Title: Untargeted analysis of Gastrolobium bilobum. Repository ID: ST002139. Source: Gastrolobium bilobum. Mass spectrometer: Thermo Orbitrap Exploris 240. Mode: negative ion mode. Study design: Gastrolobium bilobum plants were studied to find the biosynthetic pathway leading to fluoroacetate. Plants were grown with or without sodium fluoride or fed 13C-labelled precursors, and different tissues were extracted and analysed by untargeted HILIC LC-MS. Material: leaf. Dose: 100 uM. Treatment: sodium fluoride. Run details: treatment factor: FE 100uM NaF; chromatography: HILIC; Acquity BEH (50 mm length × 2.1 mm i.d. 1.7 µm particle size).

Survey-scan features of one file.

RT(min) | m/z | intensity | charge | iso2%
0.86 | 234.9725 | 4.2e5 | - | -
0.86 | 231.9780 | 2.5e5 | - | -
0.86 | 407.1347 | 1.6e5 | - | -
0.86 | 460.2388 | 9.5e4 | - | -
0.86 | 282.1207 | 7.2e4 | - | -
0.86 | 235.9410 | 6.8e4 | - | -
0.86 | 145.0507 | 6.5e4 | - | -
0.86 | 345.1191 | 1.6e5 | - | -
0.86 | 306.0822 | 1.5e5 | - | -
0.86 | 147.0663 | 1.3e5 | - | -
0.86 | 166.9960 | 5.8e4 | - | -
0.86 | 115.9206 | 5.6e4 | - | -
0.87 | 423.1052 | 1.3e5 | - | -
0.87 | 251.9831 | 1.1e5 | - | -
0.87 | 63.9926 | 9.9e4 | - | -
0.87 | 349.8671 | 9.5e4 | - | -
0.87 | 261.9596 | 6.9e4 | - | -
0.87 | 126.9050 | 6.8e4 | - | -
0.87 | 324.9579 | 5.8e4 | - | -
0.87 | 100.0040 | 4.9e5 | - | -
0.87 | 187.0612 | 1.9e5 | - | -
0.87 | 340.9211 | 1.4e5 | - | -
0.87 | 367.1362 | 9.6e4 | - | -
0.87 | 280.0463 | 9.2e4 | - | -
0.87 | 333.0218 | 8.2e4 | - | -
0.87 | 173.0173 | 8.2e4 | - | -
0.87 | 173.0042 | 7.0e4 | - | -
0.87 | 89.0244 | 3.1e5 | - | -
0.87 | 199.0473 | 2.0e5 | - | -
0.87 | 181.0561 | 1.5e5 | - | -
0.87 | 446.2232 | 1.4e5 | 1 | -
0.87 | 193.0302 | 1.1e5 | - | -
0.87 | 113.9890 | 1.0e5 | - | -
0.87 | 102.9488 | 9.9e4 | - | -
0.87 | 297.1530 | 5.8e4 | - | -
0.87 | 235.9707 | 1.7e5 | - | -
0.87 | 299.0653 | 1.2e5 | - | -
0.87 | 311.1193 | 9.9e4 | - | -
0.87 | 235.9974 | 7.0e4 | - | -
0.87 | 432.2081 | 6.6e4 | - | -
0.87 | 103.0037 | 6.1e4 | - | -
0.88 | 292.1052 | 2.0e5 | - | -
0.88 | 318.9394 | 1.3e5 | - | -
0.88 | 171.0210 | 1.7e5 | - | -
0.88 | 308.9838 | 6.3e4 | - | -
0.88 | 136.0475 | 7.4e4 | - | -
0.88 | 157.0506 | 1.6e5 | - | -
0.88 | 325.1848 | 1.1e5 | - | -
0.88 | 255.8221 | 8.6e4 | - | -
0.88 | 200.0199 | 6.7e4 | - | -
0.88 | 257.8193 | 6.5e4 | - | -
0.89 | 249.0368 | 1.2e5 | - | -
0.89 | 156.9754 | 8.0e4 | - | -
0.89 | 157.0143 | 5.2e5 | - | -
0.89 | 324.0950 | 1.3e5 | - | -
0.89 | 314.0320 | 7.5e4 | - | -
0.89 | 136.8917 | 7.4e4 | - | -
0.89 | 204.0855 | 6.9e4 | - | -
0.89 | 213.8799 | 1.4e5 | - | -
0.89 | 381.0676 | 8.9e4 | - | -
0.89 | 288.9657 | 6.4e4 | - | -
0.90 | 150.0561 | 3.7e5 | - | -
0.90 | 189.9315 | 1.1e5 | - | -
0.90 | 72.9931 | 2.5e5 | - | -
0.90 | 127.9244 | 1.2e5 | - | -
0.90 | 308.1002 | 6.5e4 | - | -
0.90 | 274.0188 | 7.2e4 | - | -
0.91 | 316.9093 | 5.9e4 | - | -
0.91 | 344.9789 | 5.7e4 | - | -
0.91 | 299.0771 | 1.0e5 | - | -
0.91 | 214.8800 | 2.0e5 | - | -
0.91 | 119.9470 | 7.4e4 | - | -
0.92 | 159.0300 | 8.5e4 | - | -
0.92 | 100.9336 | 6.6e5 | - | -
0.92 | 240.0361 | 6.3e5 | - | -
0.92 | 223.0459 | 3.0e5 | - | -
0.92 | 194.0458 | 1.7e5 | - | -
0.92 | 137.0356 | 8.7e4 | - | -
0.92 | 275.0707 | 6.2e4 | - | -
0.92 | 177.0405 | 5.2e5 | - | -
0.92 | 213.0171 | 3.4e5 | - | -
0.92 | 215.0142 | 9.8e4 | - | -
0.92 | 363.0807 | 5.7e4 | - | -
0.93 | 197.8897 | 5.5e4 | - | -
0.93 | 99.0087 | 5.7e5 | - | -
0.93 | 291.0335 | 1.0e5 | - | -
0.93 | 452.2138 | 9.0e4 | - | -
0.93 | 436.2269 | 5.6e4 | - | -
0.93 | 337.0691 | 1.2e5 | - | -
0.93 | 364.0887 | 4.0e5 | 1 | -
0.93 | 450.1980 | 2.2e5 | 1 | -
0.93 | 348.1020 | 1.4e5 | - | -
0.93 | 216.8770 | 7.3e4 | - | -
0.93 | 162.9399 | 6.5e4 | - | -
0.93 | 115.9207 | 5.9e4 | - | -
0.93 | 163.8974 | 6.3e4 | - | -
0.93 | 144.9920 | 5.6e4 | - | -
0.94 | 134.0499 | 1.5e5 | - | -
0.94 | 423.1793 | 8.1e4 | - | -
0.94 | 435.2240 | 1.9e5 | - | -
